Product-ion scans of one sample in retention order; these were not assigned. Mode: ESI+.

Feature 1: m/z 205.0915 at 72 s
strong (>30%): 188.0702
medium (5-30%): 146.0613 188.1258 189.0735 170.0570 144.0807
weak (<5%): 170.1118 132.0788 143.0789 147.0660 171.0671 118.0644 143.9797 174.1145 114.0556 186.9579 142.0658 160.0721 188.0402

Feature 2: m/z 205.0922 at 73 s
strong (>30%): 188.0707
medium (5-30%): 146.0600 189.0752
weak (<5%): 188.1286 190.0794 144.0830 159.0921 147.0661 174.1147

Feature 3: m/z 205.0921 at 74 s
strong (>30%): 188.0701 146.0603
medium (5-30%): 189.0733 188.1244
weak (<5%): 190.0755 160.0724 147.0633 103.0752 181.9512 186.0905 162.0750 132.0817

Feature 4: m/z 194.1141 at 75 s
strong (>30%): 194.1164
medium (5-30%): 147.0605 181.9312 183.1098

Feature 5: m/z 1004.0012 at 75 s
strong (>30%): 943.9941 1001.0230
medium (5-30%): 398.8148 292.8634 908.5870 228.1308 778.7927 797.9608 641.9250 664.0856 458.7372 737.8982 829.9346 499.9572 738.7549 922.0250 945.0026
weak (<5%): 480.2241

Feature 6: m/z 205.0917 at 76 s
strong (>30%): 188.0700
medium (5-30%): 146.0596 189.0725
weak (<5%): 188.1283 159.0914 118.0637

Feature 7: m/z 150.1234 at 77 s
strong (>30%): 132.0019 119.0850
medium (5-30%): 133.0855 91.0532

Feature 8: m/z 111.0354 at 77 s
strong (>30%): 82.9966
medium (5-30%): 90.0746 90.0929

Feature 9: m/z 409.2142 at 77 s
strong (>30%): 284.2081
medium (5-30%): 205.0978 357.0435 270.1560 206.0994
weak (<5%): 231.1174 359.2455

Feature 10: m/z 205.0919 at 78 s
strong (>30%): 188.0704 146.0615
medium (5-30%): 189.0733 205.0956 144.0793 170.0608 159.0923
weak (<5%): 118.0648 147.0610 76.0752 95.0465 130.0679 132.0797

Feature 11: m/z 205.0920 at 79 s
strong (>30%): 188.0700
medium (5-30%): 146.0603 189.0733 159.0929
weak (<5%): 147.0616 188.1294 157.0767 170.0581 144.0839

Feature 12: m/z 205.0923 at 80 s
strong (>30%): 188.0712
medium (5-30%): 189.0734 146.0595 159.0919
weak (<5%): 170.1194 76.0767 144.0795 142.0635 170.0568

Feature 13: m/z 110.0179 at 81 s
strong (>30%): 98.5121
medium (5-30%): 89.5069 97.0012
weak (<5%): 90.0049

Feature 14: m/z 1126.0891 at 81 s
strong (>30%): 205.0984 188.0699 922.0055
medium (5-30%): 208.0900 228.1284 677.9849 206.0843 926.9822 789.9559 902.3434 922.0999 698.9018 931.9039 923.0345 922.0579 813.8737 1069.2274 613.1010
weak (<5%): 943.9694

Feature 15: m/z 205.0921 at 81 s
strong (>30%): 188.0704
medium (5-30%): 146.0600 189.0757
weak (<5%): 159.0960 132.0850 147.0598 170.0556 142.0610 188.1245 144.0775 102.0535 186.1119

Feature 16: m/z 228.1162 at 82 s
strong (>30%): 118.0811 111.1176 118.0946 183.1077 115.0989 186.9550 186.9207
medium (5-30%): 183.1461

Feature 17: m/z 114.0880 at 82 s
strong (>30%): 97.0260

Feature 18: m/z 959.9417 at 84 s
strong (>30%): 382.9238 714.1711 164.9333 507.5006 227.0808 703.9897 765.0722 907.1822 291.0841 256.0913 338.0443 664.0334 815.9470 789.9958 731.9615 429.0433
medium (5-30%): 545.3899

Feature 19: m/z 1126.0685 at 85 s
strong (>30%): 205.0986 922.0070 188.0679
medium (5-30%): 923.0495 927.5189 249.0607 699.7813 226.1082 944.0265 190.0755 640.8406 207.0983 819.3626 565.9718 512.0678 146.0592 418.9534 818.6877 914.5623 922.9586 490.6876
weak (<5%): 378.9498

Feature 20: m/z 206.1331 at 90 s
strong (>30%): 188.0672 76.0765 188.1301 102.0521 188.0977
medium (5-30%): 166.9585 177.1333 189.1337 170.1166 189.0824

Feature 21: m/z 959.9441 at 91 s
strong (>30%): 957.9912 519.8174 922.0391 473.9683 921.9829 223.1161 400.9979 228.1102 860.9537 528.9506 649.0759 805.3021
medium (5-30%): 622.6884 949.5480

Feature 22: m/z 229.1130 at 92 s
strong (>30%): 183.1124
medium (5-30%): 171.0856 118.0850 186.9603

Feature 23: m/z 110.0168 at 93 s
strong (>30%): 87.0031 96.0099 91.0238 102.0344 99.0115 86.0074 110.0196
medium (5-30%): 78.8915 91.0780 100.0366 100.0166 99.9128 102.0891

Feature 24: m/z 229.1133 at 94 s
strong (>30%): 183.1118 229.1148
medium (5-30%): 186.9514 184.9699 183.1398 159.9736 118.0860 105.0670 193.1070 211.1095 184.1281

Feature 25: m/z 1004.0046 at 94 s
strong (>30%): 943.9987
medium (5-30%): 228.1170 339.2112 944.9945 818.6890 686.7036 295.9419 801.9007 621.1101 618.9525 759.1018 344.1265 428.8414 484.9862

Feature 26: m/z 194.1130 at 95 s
strong (>30%): 165.0209 135.0476

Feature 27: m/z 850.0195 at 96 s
strong (>30%): 808.0007
medium (5-30%): 390.8489 277.9543 199.0868 812.0255 695.9916 233.9083 393.9966 342.9270 667.0966 733.7241 500.8952 543.9189 655.9650 544.0115 648.8591 543.9561 271.9308 675.9946 442.8529 622.0309 597.0147

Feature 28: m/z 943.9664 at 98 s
strong (>30%): 715.8079 228.1284 198.0966 671.2187 485.0841 585.9056 561.8830 683.0990 740.2083 554.7766 476.7705 845.6963 524.0645 891.8478 628.7941 794.5842 931.4936
medium (5-30%): 227.0881 363.1031

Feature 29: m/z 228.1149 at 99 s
strong (>30%): 183.1095 183.1673 167.9747 116.0700 124.9546 183.2154

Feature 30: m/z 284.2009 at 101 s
strong (>30%): 239.1492 284.1982 241.1583 103.0358 265.2473 272.1464
medium (5-30%): 228.1171
weak (<5%): 239.2045

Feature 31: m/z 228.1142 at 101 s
strong (>30%): 136.0144 183.1491 175.1482 211.1148

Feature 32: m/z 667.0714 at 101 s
strong (>30%): 622.0362
medium (5-30%): 623.0361 227.9945 371.9762 188.0044 463.9594 353.9569 228.1163 267.9301 406.8459 289.9424 265.9503 614.8629 332.9498 558.0261 456.9878 282.8802 338.8529 477.2062 269.9360 408.1024 529.8987

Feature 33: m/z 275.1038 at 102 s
strong (>30%): 166.9341
medium (5-30%): 215.2343

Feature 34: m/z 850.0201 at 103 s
strong (>30%): 808.0070
medium (5-30%): 543.9600 808.9954 388.9967 675.9915 300.8406 677.9669 718.9510 829.7451 655.9712 485.9144 789.0638 751.9234 649.8413 556.7473 321.9303 688.8144 410.1257 568.9706 442.7711 761.9664 814.0380

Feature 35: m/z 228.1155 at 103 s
strong (>30%): 116.0687 175.0975 211.1370 199.0317 186.9793 186.9520 86.0861

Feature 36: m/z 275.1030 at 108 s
strong (>30%): 233.1309 174.0427 105.0724 107.9652 257.2142 252.9158 107.0674
medium (5-30%): 257.1536

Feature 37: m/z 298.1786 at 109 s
strong (>30%): 253.1246 283.1755 298.1826
medium (5-30%): 133.0903 257.2452 89.0566 254.1327 207.1246 252.1573 177.1089 256.0246 274.8755 255.2011 103.0397 142.9442 216.0138 208.0991 221.1362 247.1801 255.0579 219.9086 284.2265

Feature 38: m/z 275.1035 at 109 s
strong (>30%): 249.1025 273.1573 217.8432 85.0319 129.0579 256.2103 259.1064 232.1135
medium (5-30%): 107.0673

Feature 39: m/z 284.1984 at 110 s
strong (>30%): 239.1493
medium (5-30%): 240.1540 133.0818 85.1006 177.1117 115.0839 200.8038 225.1023 222.1022 267.0848 113.1373 275.9184 227.0655 267.1677 267.1169 221.0663
weak (<5%): 178.1170 257.1028 197.1519 167.1450 221.1587

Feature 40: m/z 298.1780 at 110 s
strong (>30%): 253.1320 283.1743 257.2508
medium (5-30%): 234.9149 254.1325 133.0942 237.1529 279.1426 130.0578 147.0620 103.0366 131.0668 207.1193 235.1118 256.9280 251.1440 97.0985
weak (<5%): 277.6941

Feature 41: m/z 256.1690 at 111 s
strong (>30%): 239.1474
medium (5-30%): 151.1003 209.1330 175.0983 240.1484 133.0851 128.1122 241.9393

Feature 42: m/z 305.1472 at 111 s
strong (>30%): 259.2398 250.8754 261.0623 213.0800 265.0149 155.0652 253.1646
medium (5-30%): 186.0749

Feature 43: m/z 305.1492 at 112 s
strong (>30%): 278.0657 303.1744 285.1984 264.2879
medium (5-30%): 205.1043

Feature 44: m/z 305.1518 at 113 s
strong (>30%): 259.2454 165.0101 303.1412 200.1734 287.0454 285.1751

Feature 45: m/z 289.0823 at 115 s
strong (>30%): 253.2477 228.1204 260.9477 262.1002 231.0835

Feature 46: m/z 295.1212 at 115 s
strong (>30%): 166.0836 251.1478 266.1674 278.1049 240.1358 136.0761 165.0918
medium (5-30%): 110.0559 278.2192 120.0773 123.1123 194.9190

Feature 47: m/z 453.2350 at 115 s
strong (>30%): 328.2313 283.1731
medium (5-30%): 329.2451 371.2129 295.0320 401.0684 372.2644 228.1216 229.1206 451.1281 353.2180 309.9952 177.1111 266.0602 258.1497 346.1612 415.1028 184.0606
weak (<5%): 295.0723 358.9224

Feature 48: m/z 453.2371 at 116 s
strong (>30%): 328.2313 283.1738
medium (5-30%): 329.2357 345.2444 186.1006 356.2906 239.1417 373.2359 329.2018 444.1935 438.9896 296.1570 371.2258 263.0529 411.2589 298.0630
weak (<5%): 451.0843 361.2075 437.0005

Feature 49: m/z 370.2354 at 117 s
strong (>30%): 370.2394 329.9743
medium (5-30%): 107.0521 231.0324 167.0754 313.8976 129.0578 340.9643 217.0778 88.0836 343.1900 355.1593 220.1662 355.0084 333.3310

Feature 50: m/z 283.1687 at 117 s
strong (>30%): 177.1112 133.0878 155.1822 219.9434 263.1043 99.0412 265.0230 239.1556
medium (5-30%): 195.1193

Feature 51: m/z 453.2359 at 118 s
strong (>30%): 328.2313
medium (5-30%): 451.1228 284.1846 251.0899 447.5491 372.2665 370.1217 408.2066 318.9185 329.2395 167.0452 283.1858 283.1682 339.2056
weak (<5%): 97.0677

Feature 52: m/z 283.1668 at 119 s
strong (>30%): 133.0839 177.1234 119.0502 134.0963
medium (5-30%): 155.1916 168.0731 268.1417 178.8630 216.9149

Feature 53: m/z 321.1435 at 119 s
strong (>30%): 303.1434 319.1331
medium (5-30%): 304.1509 292.0035 280.1620 296.8641 314.1426 266.7773 262.1425 203.0209

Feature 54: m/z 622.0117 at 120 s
strong (>30%): 455.9862 540.0074 415.9719 558.0096 391.9700 289.0023 246.9212 331.9574 414.1274 289.9341 329.9670 233.0147 229.9179 269.0956 250.9706 287.9562 413.9806 395.9564 477.9938 262.9528 580.6959 228.1272

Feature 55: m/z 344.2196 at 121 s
strong (>30%): 263.1446 342.1995 151.0979 318.0752 157.0909 251.9274 342.2202 181.0500 326.1776 309.1568 327.2182 271.1072 152.1193 298.1527 175.0916 237.0890 342.1183 297.1570 304.9859 326.2177
medium (5-30%): 132.0999 341.9845

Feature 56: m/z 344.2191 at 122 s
strong (>30%): 263.1484 175.0969 326.2150 342.2142 280.1628 251.1533 327.1373
medium (5-30%): 157.0874 326.0141 297.1597 158.0896 114.0887 257.0888 129.0950 326.8463 302.9513 328.1545

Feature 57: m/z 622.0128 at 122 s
strong (>30%): 540.0051 270.9794 351.9619 309.0972 329.9547 277.1037 357.0381 373.9570 417.0433
medium (5-30%): 411.9856 287.9401 229.1232 290.9746 228.1194 246.9138 414.9570 558.0085 468.9938 381.2079 275.9321 290.9057 341.8728

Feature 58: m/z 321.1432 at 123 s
strong (>30%): 303.1398 319.1342
medium (5-30%): 298.1028 174.1070 304.1521

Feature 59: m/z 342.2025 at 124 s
strong (>30%): 342.2065 297.1549
medium (5-30%): 247.2372 318.6734 263.1433 159.0797 300.9324 271.0527 284.0114 304.9921 232.1320 326.2136 251.1384 269.1593 323.9419 192.1171 324.2075 153.0911
weak (<5%): 261.1568

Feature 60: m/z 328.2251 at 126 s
strong (>30%): 283.1736
medium (5-30%): 133.0918 311.1401 310.1848 265.1337
weak (<5%): 265.1598 179.1131 89.0582 163.0955 265.2072 285.2827 213.1456 248.1242 177.0916 103.0464 247.1118 281.1873 285.1824 191.0885 284.1777 221.1438 228.9779

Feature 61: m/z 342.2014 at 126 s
strong (>30%): 297.1467 331.2069 327.1987 103.0397 167.0905 228.1156 235.1222 175.0964 326.0281 263.1508 263.1357 239.1120 247.1042 86.0583 205.1915
medium (5-30%): 267.1160 305.1581 285.1277 298.1650 327.1501

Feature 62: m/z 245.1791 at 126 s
strong (>30%): 199.1799 86.0951 199.1045 186.1135 155.9378 85.0276 209.9269
medium (5-30%): 156.8930

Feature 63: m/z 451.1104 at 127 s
strong (>30%): 372.2524 331.1822 195.0583 228.0582 388.1355 277.1356 246.9909 374.1140 193.1276 327.1945 373.2575 371.1593 440.2105 388.2390 372.1807 446.2332 331.1260 210.0827 228.1074 371.2525 285.0989
medium (5-30%): 283.1096

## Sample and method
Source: Homo sapiens
Instrument: maXis
Preparation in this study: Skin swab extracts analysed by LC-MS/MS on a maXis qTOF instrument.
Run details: material: skin swab extract
Study: skin swabs
